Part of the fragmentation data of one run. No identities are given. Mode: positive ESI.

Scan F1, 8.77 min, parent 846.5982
++++ (> 50 %): [846.5989]
++ (5–20 %): [227.2015,228.2052]
+ (≤ 5 %): [133.0846,229.2061,255.2338,256.2319,283.2650,309.2806,311.2943,843.5583,843.6419,844.5856,845.0804]

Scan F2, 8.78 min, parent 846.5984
++++ (> 50 %): [846.5994]
++ (5–20 %): [227.2026,228.2043,283.2637,309.2776,311.2960,842.5457,843.5704,844.5827]
+ (≤ 5 %): [173.1346,177.1121,229.2100,265.2539,845.0758]

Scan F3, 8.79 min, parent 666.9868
++++ (> 50 %): [115.1133,173.1535]
+++ (20–50 %): [175.1325,184.0724,231.1953,255.1565,283.2639,309.2817,311.2195,312.2968,371.2425,429.2804,543.3850]
++ (5–20 %): [289.2369]

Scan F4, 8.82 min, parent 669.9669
++++ (> 50 %): [669.9677]
+ (≤ 5 %): [115.1112,117.0911,173.1541,175.1341,199.1659,231.1960,283.2644,311.2956,361.2350,369.2611,371.2438,417.2254,429.2824]

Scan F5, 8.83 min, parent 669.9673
++++ (> 50 %): [669.9671]
++ (5–20 %): [173.1527]
+ (≤ 5 %): [115.1113,117.0914,149.0974,231.1967,309.2791,311.2232,361.2344,371.2437,372.2435,387.2744,417.2274,447.2966]

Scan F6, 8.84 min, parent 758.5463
++++ (> 50 %): [758.5469]
++ (5–20 %): [227.2024]
+ (≤ 5 %): [228.2042,229.2097,309.2802,310.2815,557.3617]

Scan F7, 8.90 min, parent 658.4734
++++ (> 50 %): [401.2303]
+++ (20–50 %): [402.2321,658.4710]
++ (5–20 %): [133.0835,233.1172,249.1112,283.2582,290.1425,309.2713,311.2890,345.2402,377.2307,412.3660,656.4938]

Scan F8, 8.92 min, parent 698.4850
++++ (> 50 %): [698.4864]
+++ (20–50 %): [309.2801]
++ (5–20 %): [115.1120,173.1564,231.1985,233.1755,237.1452,310.2852,311.2947,695.5764,695.7847]
+ (≤ 5 %): [261.1449,301.2190,695.4522]

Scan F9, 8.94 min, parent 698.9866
++++ (> 50 %): [698.9875]
++ (5–20 %): [173.1542,309.2780,417.2245]
+ (≤ 5 %): [115.1113,117.0961,231.1983,311.2962,359.2186,369.2580,415.2095,429.2837,487.3293,696.5900]

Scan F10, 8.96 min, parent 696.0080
++++ (> 50 %): [173.1543]
+++ (20–50 %): [115.1117,117.0908,185.1349,231.1963,309.2782,371.2428,387.2693]
++ (5–20 %): [175.1335,233.1751,310.2821,369.2613,487.3265,543.3851]

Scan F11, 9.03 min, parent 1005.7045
++++ (> 50 %): [1005.7037]
+++ (20–50 %): [227.2006,255.2323]
++ (5–20 %): [177.1137,199.1646,228.2007,256.2359,257.2374,1002.7527]
+ (≤ 5 %): [309.2818,1001.7013,1001.7505,1003.6838,1003.7589]

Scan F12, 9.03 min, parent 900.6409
++++ (> 50 %): [175.1335,309.2799,310.2789,311.2969]
+++ (20–50 %): [133.0859,186.1269,191.1054,233.1726,283.2634,284.2600,312.3013,317.1701,353.3071,898.6649]

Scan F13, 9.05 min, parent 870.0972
++++ (> 50 %): [87.0426,203.1289,309.2784,311.2933]
+++ (20–50 %): [200.1191,261.1688,283.2646,312.2986,341.1896,475.2851,824.5427,866.6687,867.5804,867.6815]

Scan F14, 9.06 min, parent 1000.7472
++++ (> 50 %): [199.1685,227.2002,255.2316]
+++ (20–50 %): [283.2652,311.2938]
++ (5–20 %): [133.0880,188.1111,255.1972,256.2352,284.2674,309.2798,325.3085,375.2225,998.7354]

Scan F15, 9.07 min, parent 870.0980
++++ (> 50 %): [87.0426,309.2782,311.2954]
+++ (20–50 %): [117.0915,133.0833,203.1279,233.1780,261.1717,283.2625,312.2975,866.6721,867.5934,867.6677,870.0953]

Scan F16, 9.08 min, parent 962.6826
++++ (> 50 %): [962.6801]
+++ (20–50 %): [255.2343]
++ (5–20 %): [227.2013,256.2343,283.2667,309.2825,311.2961,347.1770,461.3953,958.7259,959.6828,960.1323,960.6551,960.9602]

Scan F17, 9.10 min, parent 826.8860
++++ (> 50 %): [309.2795,311.2950]
+++ (20–50 %): [133.0838,199.1731,283.2629,312.2969,329.1576,333.1810]
++ (5–20 %): [89.0624,221.1427,284.2660,521.3821,825.0076,825.2157]

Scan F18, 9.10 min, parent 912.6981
++++ (> 50 %): [227.2013,255.2330]
++ (5–20 %): [228.2046,256.2352,283.2639,912.6975]
+ (≤ 5 %): [177.1135,199.1713,229.2078,257.2401,271.2260,284.2713,299.2594,359.2780]

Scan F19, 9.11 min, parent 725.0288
++++ (> 50 %): [173.1539]
+++ (20–50 %): [115.1118,231.1973,243.1753,429.2780]
++ (5–20 %): [117.0908,174.1575,233.1732,283.2601,311.2199,311.2937,369.2635,371.2410,387.2747]

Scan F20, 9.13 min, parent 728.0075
++++ (> 50 %): [728.0081]
++ (5–20 %): [173.1534,725.5916]
+ (≤ 5 %): [115.1118,117.0879,223.0933,231.1951,309.2770,369.2597,371.2383,427.3026,429.2811,487.3238,725.5250]

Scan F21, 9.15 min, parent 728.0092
++++ (> 50 %): [728.0082]
++ (5–20 %): [173.1535,725.5909]
+ (≤ 5 %): [115.1113,231.1950,233.1798,262.2522,311.2206,385.2343,427.3040,429.2786,445.3154,544.3848,601.4305]

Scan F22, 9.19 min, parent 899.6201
++++ (> 50 %): [87.0442,283.2644,311.2939,899.6177]
+++ (20–50 %): [145.0881,203.1275,204.1337,233.1731,261.1740,291.2125,309.2815,429.2915,533.3323,897.6699]

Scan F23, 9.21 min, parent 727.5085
++++ (> 50 %): [725.5905,727.5063]
++ (5–20 %): [173.1545,214.1572,309.2791,311.2946,469.2563,725.4769]
+ (≤ 5 %): [115.1089,133.0880,261.1500,262.2483,361.2430,413.2727]

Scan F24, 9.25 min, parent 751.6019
++++ (> 50 %): [751.6046]
+++ (20–50 %): [309.2791,311.2953]
++ (5–20 %): [115.1131,173.1549,227.2022,233.1782,310.2808,312.3010]
+ (≤ 5 %): [117.0920,133.0861,151.1101,228.2055,231.1937]

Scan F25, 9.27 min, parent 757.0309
++++ (> 50 %): [757.0298]
++ (5–20 %): [115.1136,173.1550,231.1967,754.5952]
+ (≤ 5 %): [117.0941,174.1572,227.2020,309.2792,311.2971,397.3830,601.4347,680.4776,753.6095]

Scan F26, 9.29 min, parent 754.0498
++++ (> 50 %): [173.1539,751.6058]
+++ (20–50 %): [115.1122,117.0906,231.1970,233.1736]
++ (5–20 %): [174.1574,185.1344,227.2000,311.2246,311.2905,369.2603,371.2397,429.2794]

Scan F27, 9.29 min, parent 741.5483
++++ (> 50 %): [741.5480]
++ (5–20 %): [173.1533,228.2036,283.2625,309.2810,311.2946,401.2278,485.2888,739.5387]
+ (≤ 5 %): [115.1111,133.0870,431.2814,487.3174,739.5870]

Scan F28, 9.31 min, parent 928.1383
++++ (> 50 %): [87.0444,203.1274,233.1726,261.1693,309.2782,311.2956,925.6366]
+++ (20–50 %): [117.0904,175.1349,310.2827,399.2381,599.4485,925.6946,928.1307]

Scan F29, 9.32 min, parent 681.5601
++++ (> 50 %): [681.5630]
+++ (20–50 %): [401.2295]
++ (5–20 %): [309.2783,310.2798,311.2936,312.2957,361.2335,678.4164,679.5625]
+ (≤ 5 %): [167.1126,317.1679,362.2411,495.2630,678.5646]

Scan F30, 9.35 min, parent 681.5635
++++ (> 50 %): [681.5616]
++ (5–20 %): [267.1602,283.2662,284.2670,309.2761,401.2291,679.4858]
+ (≤ 5 %): [167.1087,309.2285,311.2988,399.2154,678.5425,678.5812,679.5622]

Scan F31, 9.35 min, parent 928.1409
++++ (> 50 %): [87.0439,203.1290,309.2788,925.6519,925.6949]
+++ (20–50 %): [157.1216,179.1029,233.1826,258.1642,261.1693,311.2923,319.2125,613.4180,649.4108]

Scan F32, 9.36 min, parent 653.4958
++++ (> 50 %): [653.4969]
++ (5–20 %): [651.4884,651.9928]
+ (≤ 5 %): [177.1129,227.2020,293.1867,309.2744,311.2877,313.1387,344.2335,352.7989,649.8384,651.4083,651.5496]

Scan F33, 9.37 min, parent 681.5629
++++ (> 50 %): [681.5640]
+++ (20–50 %): [401.2298]
++ (5–20 %): [153.0916,209.1192,284.2654]
+ (≤ 5 %): [199.1475,267.1570,283.2632,343.2244,344.2288,379.2609,678.4008,679.4947,679.5647]

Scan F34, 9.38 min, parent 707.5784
++++ (> 50 %): [707.5792]
++ (5–20 %): [227.2027,309.2814,311.2920,705.5301]
+ (≤ 5 %): [101.0724,283.2626,305.2338,391.2438,401.2287,447.2921,473.3248,704.4810,704.5497]

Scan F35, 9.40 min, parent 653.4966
++++ (> 50 %): [651.4904,651.9919,653.4990]
++ (5–20 %): [95.0880,115.0754,117.9536,123.0844,179.0861,345.1974,399.2810,401.2236,512.6743,650.5386,651.5664]

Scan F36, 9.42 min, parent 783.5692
++++ (> 50 %): [173.1543,311.2926,781.5880]
+++ (20–50 %): [115.1150,175.1589,213.1644,231.1978,283.2623,307.2607,309.2805,408.3143,429.2863,469.2947,779.6132]

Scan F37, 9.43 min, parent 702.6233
++++ (> 50 %): [309.2801]
+++ (20–50 %): [310.2831]
++ (5–20 %): [311.2877,361.2354,699.4863,700.5260]
+ (≤ 5 %): [120.9877,195.1237,203.0386,314.2104,401.2195,419.2542,679.4649,699.5771]

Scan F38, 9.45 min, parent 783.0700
++++ (> 50 %): [115.1100,117.0924,173.1536]
+++ (20–50 %): [135.1187,214.1566,231.1948,233.1765,283.2634,309.2807,311.2941,469.2933,543.3828,780.5169,780.6052]

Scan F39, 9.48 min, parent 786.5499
++++ (> 50 %): [786.5518]
+++ (20–50 %): [173.1530,283.2633,311.2957]
++ (5–20 %): [115.1115,231.1952,255.1562,284.2712,312.2959,429.2814,501.2884,783.5565,783.6163,784.4841]

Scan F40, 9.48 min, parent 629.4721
++++ (> 50 %): [317.1735]
+++ (20–50 %): [318.1748,629.4741]
++ (5–20 %): [283.2646,317.1176,319.1842,345.1996,347.2227]
+ (≤ 5 %): [104.0070,267.1592,291.1925,315.1596,321.3275,375.2451]

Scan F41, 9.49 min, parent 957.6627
++++ (> 50 %): [87.0436,203.1284,283.2639,955.7239]
+++ (20–50 %): [115.0776,117.0886,175.1290,229.1417,233.1794,255.2301,261.1727,309.2779,765.5004,954.7202]

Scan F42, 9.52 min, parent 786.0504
++++ (> 50 %): [786.0496]
++ (5–20 %): [173.1548,231.1951,283.2628,309.2803,311.2968,370.2646,782.6101,782.8818,783.6250,784.5309]
+ (≤ 5 %): [115.1134,214.1536,284.2626]

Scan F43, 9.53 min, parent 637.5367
++++ (> 50 %): [637.5385]
++ (5–20 %): [283.2650]
+ (≤ 5 %): [121.0645,131.0845,140.0662,213.0080,216.0030,233.1184,255.2324,309.2762,311.3025,327.2850,487.3293,635.4655]

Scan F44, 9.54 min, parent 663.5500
++++ (> 50 %): [663.5515]
++ (5–20 %): [117.0932,118.0985,175.1337,233.1748,283.2638,309.2773,311.2899,389.2474,487.3295,661.4958]
+ (≤ 5 %): [144.0824,157.1035,284.2625]

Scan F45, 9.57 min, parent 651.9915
++++ (> 50 %): [651.9902]
+++ (20–50 %): [283.2671,649.5350]
++ (5–20 %): [253.2930,268.9990,281.2469,317.8754,327.1945,411.3566,565.4498,583.4968,588.7319,648.7687,649.3063]

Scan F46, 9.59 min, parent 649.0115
++++ (> 50 %): [295.8936,327.2410,334.2087,362.2375,363.2104,647.4315,647.4825]
+++ (20–50 %): [160.1267,195.9728,245.0637,252.0993,255.2321,266.2069,297.2851]

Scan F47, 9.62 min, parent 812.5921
++++ (> 50 %): [227.2006,255.2326,283.2632,284.2662]
+++ (20–50 %): [173.1535,228.2048,256.2354]
++ (5–20 %): [115.1123,229.2055,231.1938,285.2697,309.2787,311.2937,809.6459]

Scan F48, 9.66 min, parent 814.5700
++++ (> 50 %): [814.5706]
+++ (20–50 %): [173.1534]
++ (5–20 %): [115.1116,117.0892,231.1978,283.2650,309.2798,311.2958,487.3271,503.3552]
+ (≤ 5 %): [115.0753,811.5742,811.6252,812.5060]

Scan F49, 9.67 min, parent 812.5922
++++ (> 50 %): [115.1122,173.1537,231.1981,309.2804,311.2207,810.6609]
+++ (20–50 %): [117.0895,175.1327,199.1711,233.1771,283.2640,310.2812,311.2924,371.2415]

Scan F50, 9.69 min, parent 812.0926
++++ (> 50 %): [115.1111,173.1535,231.1937,309.2794]
+++ (20–50 %): [117.0939,214.1528,233.1767,247.2406,283.2662,284.2698,291.2164,429.2811,809.6011,809.6546]

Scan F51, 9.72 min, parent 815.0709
++++ (> 50 %): [815.0717]
+++ (20–50 %): [173.1547,309.2799]
++ (5–20 %): [115.1145,118.0943,139.1134,283.2597,284.2732,371.2398,430.2856,489.3456,717.5023,813.2034,813.5283]

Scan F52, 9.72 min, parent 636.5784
++++ (> 50 %): [195.1000,257.2468,283.2662,569.3074,634.7133,636.5854]
+++ (20–50 %): [117.0916,209.0791,255.2289,284.2486,309.2725,633.5383,634.4115,634.5482]

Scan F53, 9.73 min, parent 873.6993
++++ (> 50 %): [873.6995]
++ (5–20 %): [159.1183,177.1072,307.2649,309.2815,311.2950,869.6655,870.6780,871.6675]
+ (≤ 5 %): [283.2645,285.2792,293.1356,533.4206,739.4865]

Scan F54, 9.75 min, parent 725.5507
++++ (> 50 %): [725.5523]
+++ (20–50 %): [283.2598]
++ (5–20 %): [87.0447,115.0731,133.0870,284.2726,309.2766,383.2281,415.2083,471.3078,705.4659,706.4977,722.5984,723.5967]

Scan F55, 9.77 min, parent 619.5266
++++ (> 50 %): [619.5270]
++ (5–20 %): [309.2969,477.9961,617.4818]
+ (≤ 5 %): [82.9442,157.1247,228.9495,253.8993,305.1905,311.2862,315.8829,540.0064,553.3839,558.0132]

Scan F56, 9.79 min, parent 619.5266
++++ (> 50 %): [619.5266]
++ (5–20 %): [82.9424,119.0854,195.1019,291.9402,305.1776,331.9581,333.7186,401.2717,466.3386,477.9860,617.4916]
+ (≤ 5 %): [197.0818,366.3552]

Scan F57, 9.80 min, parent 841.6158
++++ (> 50 %): [173.1567,309.2777]
+++ (20–50 %): [115.1111,117.0936,231.1952,243.1837,283.2614,285.2827,310.2855,311.2948,312.3004,838.6356,839.6371,839.7223]

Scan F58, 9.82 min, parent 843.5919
++++ (> 50 %): [843.5902]
+++ (20–50 %): [309.2799]
++ (5–20 %): [115.1108,117.0921,133.0878,173.1528,231.1976,285.2777,310.2860,311.2950,371.2398,841.2150,841.6019,841.6733]

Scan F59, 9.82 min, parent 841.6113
++++ (> 50 %): [173.1530,175.1355,233.1772,272.1926,283.2655,309.2770,310.2815,311.2942]
+++ (20–50 %): [87.0436,231.1932,284.2718,285.2747,838.6395,839.6321]

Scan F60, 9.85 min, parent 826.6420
++++ (> 50 %): [826.6502]
+++ (20–50 %): [283.2624,309.2777,310.2827,311.2929]
++ (5–20 %): [284.2638,285.2866,315.1754,345.2355,448.0531,489.2882,505.3194,792.1241,804.5535]

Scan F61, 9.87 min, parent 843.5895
++++ (> 50 %): [843.5877]
+++ (20–50 %): [173.1529,309.2797,311.2968]
++ (5–20 %): [115.1128,231.1976,233.1731,283.2638,840.6564,841.0906,841.2263,841.6111,841.6437,841.9262]

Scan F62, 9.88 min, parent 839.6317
++++ (> 50 %): [283.2643,309.2789]
+++ (20–50 %): [173.1525,311.2960,839.6403]
++ (5–20 %): [115.1131,117.0895,284.2632,285.2795,303.2901,377.2126,485.3432,503.3454,837.6484]

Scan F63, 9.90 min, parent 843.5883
++++ (> 50 %): [843.5884]
+++ (20–50 %): [173.1526,309.2795]
++ (5–20 %): [95.0886,283.2640,285.2847,310.2823,311.2947,393.2031,427.2964,503.2932,840.8874,841.6143,841.6643]

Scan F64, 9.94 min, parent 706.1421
++++ (> 50 %): [706.1406]
+++ (20–50 %): [226.9456,283.2633,311.2949,496.8398]
++ (5–20 %): [133.0856,176.1223,284.2700,351.2289,358.0052,465.2437,612.4084,690.4694,704.4425]

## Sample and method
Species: Homo sapiens
Acquired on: maXis
Study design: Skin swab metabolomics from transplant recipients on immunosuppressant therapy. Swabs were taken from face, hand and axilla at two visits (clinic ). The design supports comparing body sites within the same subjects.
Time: lab visit
Material: hand skin swab
Method: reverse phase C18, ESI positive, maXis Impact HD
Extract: methanol 100%
Treatment: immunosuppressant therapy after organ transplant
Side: Left
Clinical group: transplant recipients, chronic illness
Project: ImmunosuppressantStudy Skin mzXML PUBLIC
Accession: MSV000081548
